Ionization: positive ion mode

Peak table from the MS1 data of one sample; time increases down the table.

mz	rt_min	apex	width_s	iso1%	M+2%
631.119	6.04	7.2e1	4	-	-
936.171	6.04	1.4e1	4	-	-
186.956	6.05	3.3e1	9	-	-
775.144	6.05	6.4e1	4	-	-
732.128	6.06	1.5e1	4	-	-
145.934	6.08	1.5e1	3	-	-
331.068	6.09	4.9e1	5	-	-
527.117	6.09	2.2e1	4	-	-
102.019	6.10	2.3e1	4	-	-
111.023	6.11	5.3e1	35	-	-
515.077	6.11	2.5e1	3	-	-
669.127	6.15	5.6e1	3	-	-
169.980	6.15	1.4e1	12	-	-
154.988	6.16	1.4e1	4	-	-
1701.619	6.16	1.4e1	4	-	-
102.017	6.16	1.4e1	9	-	-
154.992	6.18	1.4e1	4	-	-
186.959	6.20	3.2e1	4	-	-
570.305	6.22	1.6e1	2	-	-
478.115	6.22	1.5e1	4	-	-
112.020	6.23	2.7e1	14	-	-
130.969	6.24	5.8e1	8	-	-
145.933	6.27	1.4e1	6	-	-
128.955	6.29	5.1e1	25	-	-
186.955	6.29	4.5e1	26	-	-
100.514	6.29	1.8e1	4	-	-
130.012	6.30	1.6e1	10	-	-
111.986	6.31	1.6e1	5	-	-
714.229	6.32	6.5e1	4	-	-
179.142	6.32	3.2e1	3	-	-
431.116	6.32	2.7e1	3	-	-
761.123	6.32	1.3e1	3	-	-
613.117	6.33	2.8e1	2	-	-
141.961	6.33	3.0e1	5	-	-
669.115	6.34	2.1e1	3	-	-
457.086	6.35	5.5e1	2	-	-
159.965	6.35	1.4e1	9	-	-
447.192	6.36	7.1e1	3	-	-
475.097	6.36	3.2e1	2	-	-
158.000	6.36	3.1e1	8	-	-
478.119	6.37	7.4e1	3	47	-
577.204	6.37	3.6e1	5	-	-
329.138	6.38	2.5e1	2	-	-
979.202	6.39	3.3e1	5	-	-
980.193	6.40	1.8e1	4	-	-
112.021	6.43	2.8e1	4	-	-
950.186	6.43	1.4e1	5	-	-
949.206	6.44	3.6e1	3	-	-
182.972	6.45	1.3e1	3	-	-
529.238	6.45	1.3e1	3	-	-
269.129	6.46	4.5e1	7	-	-
730.164	6.46	2.7e1	3	-	-
100.514	6.46	1.5e1	4	-	-
171.991	6.47	1.4e1	6	-	-
405.092	6.48	4.9e1	3	-	-
158.003	6.49	3.6e1	10	-	-
893.732	6.50	2.3e1	4	-	-
159.967	6.50	1.6e1	10	-	-
846.037	6.51	1.4e1	3	-	-
171.996	6.54	1.5e1	3	-	-
128.956	6.54	4.7e1	10	-	-
143.964	6.56	1.7e1	6	-	-
156.964	6.56	1.4e1	4	-	-
158.001	6.57	3.4e1	11	-	-
141.962	6.60	3.5e1	15	-	-
803.227	6.60	1.6e1	5	-	-
115.972	6.60	1.6e1	7	-	-
182.978	6.60	1.4e1	5	-	-
113.968	6.62	6.2e1	30	-	-
567.279	6.62	5.6e1	3	-	-
769.300	6.62	2.9e1	2	-	-
271.195	6.62	2.8e1	3	-	-
111.985	6.63	2.7e1	12	-	-
130.009	6.63	1.4e1	3	-	-
169.983	6.63	1.3e1	4	-	-
115.968	6.64	1.6e1	6	-	-
169.975	6.64	1.6e1	11	-	-
112.019	6.66	2.8e1	35	-	-
226.092	6.66	2.5e1	3	-	-
110.022	6.67	1.9e1	30	-	-
102.017	6.68	1.8e1	15	-	-
128.954	6.69	5.6e1	19	-	-
257.218	6.69	1.6e1	4	-	-
158.006	6.71	3.2e1	8	-	-
317.232	6.71	3.8e1	3	-	-
154.993	6.71	1.7e1	5	-	-
112.962	6.71	1.6e1	5	-	-
130.009	6.73	2.5e1	5	-	-
115.969	6.73	1.7e1	4	-	-
159.965	6.73	1.4e1	6	-	-
186.958	6.74	3.1e1	6	-	-
159.119	6.74	2.0e1	3	-	-
141.960	6.75	3.7e1	15	-	-
145.935	6.76	1.7e1	8	-	-
102.022	6.79	1.9e1	7	-	-
100.511	6.79	1.5e1	5	-	-
237.216	6.79	1.4e1	3	-	-
946.348	6.79	1.3e1	3	-	-
759.345	6.80	7.5e1	4	-	-
975.282	6.80	6.9e1	5	41	-
938.397	6.80	4.7e1	4	-	-
255.220	6.80	4.5e1	5	-	-
943.358	6.80	4.1e1	4	-	-
597.305	6.81	3.5e1	3	-	-
921.384	6.82	4.9e1	4	-	-
115.967	6.83	1.6e1	3	-	-
158.000	6.85	3.6e1	6	-	-
111.987	6.87	1.9e1	3	-	-
100.514	6.88	1.4e1	15	-	-
156.968	6.91	1.4e1	4	-	-
186.953	6.94	4.3e1	22	-	-
113.968	6.96	5.5e1	18	-	-
285.156	6.96	4.5e1	3	-	-
267.152	6.96	2.5e1	3	-	-
130.969	6.98	6.1e1	28	-	-
599.264	6.99	7.7e1	3	-	-
115.970	7.00	1.8e1	11	-	-
102.020	7.01	1.9e1	4	-	-
111.988	7.02	2.3e1	9	-	-
130.014	7.02	1.9e1	4	-	-
110.022	7.02	1.8e1	16	-	-
128.955	7.04	5.2e1	6	-	-
141.960	7.04	3.7e1	10	-	-
186.957	7.06	4.4e1	5	-	-
601.275	7.08	3.1e1	2	-	-
188.041	7.08	1.5e1	4	-	-
330.057	7.09	3.9e1	4	-	-
154.990	7.10	1.9e1	4	-	-
169.974	7.10	1.6e1	9	-	-
128.952	7.12	4.8e1	5	-	-
529.130	7.12	3.6e1	5	-	-
159.117	7.15	5.2e1	4	-	-
267.057	7.15	4.6e1	3	-	-
133.104	7.15	3.7e1	4	-	-
695.342	7.15	3.6e1	2	-	-
424.135	7.15	2.7e1	4	-	-
117.075	7.15	1.5e1	3	-	-
257.185	7.16	7.7e1	3	-	-
603.380	7.16	6.4e1	3	-	-
177.127	7.16	6.0e1	3	-	-
374.275	7.16	5.9e1	6	-	-
360.253	7.16	5.5e1	3	-	-
311.204	7.16	5.3e1	4	-	-
235.162	7.16	5.3e1	3	-	-
487.307	7.16	5.2e1	3	-	-
585.366	7.16	4.8e1	2	-	-
387.130	7.16	3.8e1	5	-	-
692.309	7.16	3.4e1	2	-	-
1094.407	7.16	3.1e1	3	-	-
239.173	7.16	3.0e1	2	-	-
265.205	7.16	3.0e1	2	-	-
706.325	7.16	2.9e1	2	72	-
367.168	7.17	7.5e1	4	20	-
621.388	7.17	6.0e1	3	-	-
307.075	7.17	5.6e1	6	-	-
764.230	7.17	2.3e1	3	-	-
335.161	7.17	1.6e1	4	-	-
223.120	7.17	1.5e1	4	-	-
557.121	7.20	6.8e1	4	-	-
661.234	7.23	1.9e1	4	-	-
128.954	7.24	5.5e1	9	-	-
158.002	7.24	3.3e1	17	-	-
863.177	7.25	1.5e1	4	-	-
182.970	7.25	1.3e1	3	-	-
110.018	7.26	1.8e1	5	-	-
467.247	7.26	1.3e1	8	-	-
171.990	7.29	1.7e1	5	-	-
597.116	7.30	1.8e1	4	-	-
141.962	7.32	3.9e1	3	-	-
111.986	7.32	2.2e1	9	-	-
186.952	7.36	3.3e1	4	-	-
490.113	7.37	2.4e1	3	-	-
171.992	7.37	1.6e1	3	-	-
226.177	7.38	4.4e1	3	-	-
111.990	7.38	2.1e1	5	-	-
396.202	7.42	3.1e1	2	-	-
110.022	7.42	2.5e1	32	-	-
115.969	7.42	1.8e1	6	-	-
169.976	7.44	1.7e1	5	-	-
128.952	7.45	4.7e1	11	-	-
139.991	7.45	1.7e1	9	-	-
241.879	7.46	1.3e1	3	-	-
130.013	7.47	2.0e1	14	-	-
102.016	7.48	1.3e1	9	-	-
154.993	7.50	1.6e1	3	-	-
323.067	7.52	7.9e1	4	-	-
285.056	7.53	3.7e1	6	-	-
112.020	7.53	3.4e1	25	-	-
294.119	7.53	2.5e1	4	-	-
111.987	7.53	1.9e1	4	-	-
125.100	7.58	1.6e1	3	-	-
401.191	7.58	6.6e1	4	-	-
376.285	7.58	5.6e1	5	-	-
283.096	7.58	1.6e1	5	-	-
675.395	7.58	1.5e1	4	-	-
362.274	7.59	5.1e1	5	-	-
489.325	7.59	3.2e1	4	-	-
883.413	7.59	2.9e1	4	-	-
151.110	7.59	2.0e1	4	-	-
507.332	7.60	7.6e1	3	-	-
